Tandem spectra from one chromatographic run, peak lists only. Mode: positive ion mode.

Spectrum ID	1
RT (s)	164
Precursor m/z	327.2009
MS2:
89.0627,94%
107.0840,52%
110.0711,57%
121.0640,39%
123.1245,50%
133.0864,51%
133.1084,59%
134.0421,51%
134.0904,49%
135.1053,64%
136.0804,64%
143.1048,49%
151.1462,41%
152.0225,48%
174.9891,63%
185.0793,46%
188.1073,50%
189.1257,49%
192.8816,49%
198.9925,43%
199.0767,55%
235.1347,44%
236.1051,41%
253.1074,45%
265.1039,60%
267.2641,46%
268.1586,40%
283.1794,53%
283.9962,40%
285.2827,100%
303.2930,46%
309.1375,49%
319.7129,51%
325.1174,44%
325.1840,50%
325.2716,54%
END

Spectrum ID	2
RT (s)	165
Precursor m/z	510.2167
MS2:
81.0328,14%
99.0466,13%
130.0602,22%
137.0626,17%
147.0662,10%
153.0575,28%
163.0575,12%
163.1463,12%
169.0520,11%
185.0817,100%
186.0217,13%
186.0812,17%
191.0690,14%
194.0817,11%
203.1279,14%
204.1407,15%
213.0238,13%
233.0328,15%
251.0919,11%
262.1180,13%
265.1361,17%
267.0885,15%
267.1189,12%
267.1570,15%
277.1089,11%
281.0388,13%
289.0101,14%
293.1753,14%
299.0961,11%
307.1133,12%
313.1293,13%
319.1833,12%
331.1405,24%
340.1529,13%
345.1468,11%
427.1532,11%
END

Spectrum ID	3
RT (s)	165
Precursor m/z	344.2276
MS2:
87.0462,41%
95.0863,32%
100.0463,42%
116.0743,46%
133.0907,35%
137.0626,40%
145.0520,44%
145.0760,49%
149.0563,31%
160.0580,38%
161.0682,40%
175.1047,33%
177.1151,33%
185.0935,52%
185.1685,41%
187.1078,41%
190.0892,33%
205.0968,41%
205.1674,34%
215.0539,40%
221.1151,44%
221.1371,34%
223.0917,60%
233.1178,32%
249.1911,40%
251.0872,52%
267.1145,37%
275.0850,45%
297.1391,70%
311.2312,36%
321.0471,43%
325.1370,83%
327.1985,51%
328.2002,38%
329.1229,34%
344.2252,100%
END

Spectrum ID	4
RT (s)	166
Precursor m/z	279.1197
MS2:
88.0767,15%
98.9753,14%
119.0836,11%
133.1114,14%
135.1167,13%
139.0363,15%
141.0549,17%
149.0209,12%
164.8955,11%
171.0273,14%
173.0011,15%
179.0996,10%
181.0417,13%
189.0927,14%
193.1245,15%
193.9293,12%
195.9612,12%
205.0619,23%
207.0052,20%
218.1113,13%
220.1104,27%
221.0838,16%
221.1134,13%
223.0124,13%
229.0739,15%
233.0691,12%
233.1632,9%
234.0839,14%
245.0158,12%
259.0755,14%
260.0844,14%
261.0729,14%
263.0876,13%
270.1284,12%
272.9194,15%
279.1190,100%
END

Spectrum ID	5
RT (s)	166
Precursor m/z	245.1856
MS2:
87.1019,26%
97.0661,17%
105.0711,26%
106.9913,12%
109.0721,13%
124.9599,29%
127.0711,26%
132.1045,27%
135.0798,17%
135.1144,26%
137.0556,17%
151.0727,21%
153.0880,20%
155.1191,17%
167.0700,17%
172.0952,34%
178.0608,16%
181.0890,30%
182.0945,26%
183.1046,17%
185.0818,25%
186.0053,20%
186.1111,22%
191.0552,32%
193.0886,16%
193.1245,36%
198.1827,21%
203.0541,30%
204.0156,22%
205.0107,20%
211.1393,29%
216.0667,13%
226.1227,27%
226.1466,19%
229.1402,15%
245.1837,100%
END

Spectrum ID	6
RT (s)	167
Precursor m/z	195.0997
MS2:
95.0514,22%
103.0533,47%
108.9621,39%
110.9362,57%
126.0669,66%
134.9411,51%
137.0416,40%
138.0885,52%
151.0752,36%
154.0612,50%
155.0003,46%
158.0022,44%
161.0581,47%
166.0642,55%
176.0504,49%
185.0710,64%
195.1008,100%
END

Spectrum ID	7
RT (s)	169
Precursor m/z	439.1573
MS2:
87.0443,24%
121.0704,30%
172.0976,23%
180.0774,20%
183.0294,22%
186.1165,25%
193.1273,21%
195.0383,24%
195.1049,27%
198.1212,23%
205.1018,26%
213.1020,26%
222.1019,22%
235.1192,21%
237.0508,37%
239.0866,28%
241.0968,23%
241.1383,26%
249.1094,22%
254.0569,23%
254.1146,23%
261.0793,26%
266.1503,27%
279.1166,35%
291.1058,22%
292.0564,27%
306.1419,25%
325.9745,22%
379.0758,22%
379.2075,31%
404.7571,30%
411.1094,22%
437.1211,27%
437.1877,24%
437.2345,47%
439.1553,100%
END

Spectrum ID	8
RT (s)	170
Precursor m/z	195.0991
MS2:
97.9909,43%
113.0570,56%
133.8763,100%
136.0705,44%
148.9665,39%
149.9727,86%
151.0738,56%
154.0637,78%
160.9950,77%
163.0397,75%
166.1334,40%
170.9735,68%
172.0533,43%
172.9672,75%
174.0435,92%
177.0542,47%
178.0609,18%
179.0689,75%
179.0916,81%
185.0467,49%
191.0690,56%
END

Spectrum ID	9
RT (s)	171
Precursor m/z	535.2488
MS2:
91.0607,6%
137.1022,7%
219.0958,8%
238.0641,8%
255.1165,7%
256.0382,7%
257.1942,7%
268.1292,7%
271.1980,6%
279.1188,100%
280.1213,9%
281.1217,6%
283.0889,6%
285.0357,6%
291.0896,7%
293.1481,8%
295.1457,6%
299.9265,7%
305.1410,11%
307.1046,9%
307.1516,10%
307.1934,8%
308.0992,9%
317.1265,7%
323.1058,6%
325.1280,8%
329.0219,6%
334.1916,6%
351.1784,8%
371.1556,6%
399.1214,6%
463.9994,9%
505.8156,7%
507.8028,6%
508.4885,7%
511.0110,6%
END

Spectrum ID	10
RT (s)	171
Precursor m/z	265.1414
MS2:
83.0832,36%
91.0494,13%
100.0821,29%
123.1112,26%
137.1278,26%
148.0918,32%
151.0752,24%
159.0009,19%
161.0783,28%
167.0623,25%
170.1108,20%
177.0463,25%
178.0609,36%
184.0960,28%
185.0846,29%
192.9947,21%
196.9728,33%
205.0364,40%
205.2129,6%
207.0690,31%
209.0440,24%
212.9628,25%
214.0958,35%
229.0499,39%
229.0770,36%
229.1222,37%
232.0384,33%
233.0582,37%
235.0609,41%
237.0590,29%
241.0828,14%
244.0801,31%
247.0959,31%
248.0688,29%
249.1423,21%
265.1381,100%
END

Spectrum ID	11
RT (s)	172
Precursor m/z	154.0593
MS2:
93.0363,98%
95.0504,73%
95.0845,51%
109.0992,60%
111.0431,56%
125.0627,74%
127.0353,38%
128.0411,49%
129.0419,62%
131.9739,37%
135.0405,12%
139.0411,30%
141.0526,44%
151.0288,38%
154.0573,100%
END

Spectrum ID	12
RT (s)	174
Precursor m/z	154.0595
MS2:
93.0317,56%
95.0856,69%
97.0642,57%
98.9754,34%
99.0426,33%
101.0610,56%
109.0618,31%
109.1023,42%
113.9660,63%
125.0587,51%
126.0736,48%
127.0327,88%
127.1137,38%
129.0216,53%
129.0419,10%
137.0975,43%
139.0317,12%
140.0697,17%
141.0479,36%
142.0294,11%
143.0548,66%
144.0624,45%
148.9786,41%
151.0459,71%
152.0395,37%
154.0578,100%
END

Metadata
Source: Homo sapiens
MS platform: maXis
Preparation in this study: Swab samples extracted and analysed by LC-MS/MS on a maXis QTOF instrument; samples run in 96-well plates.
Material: skin of right hand
Dataset: Amazon skin and environmental samples
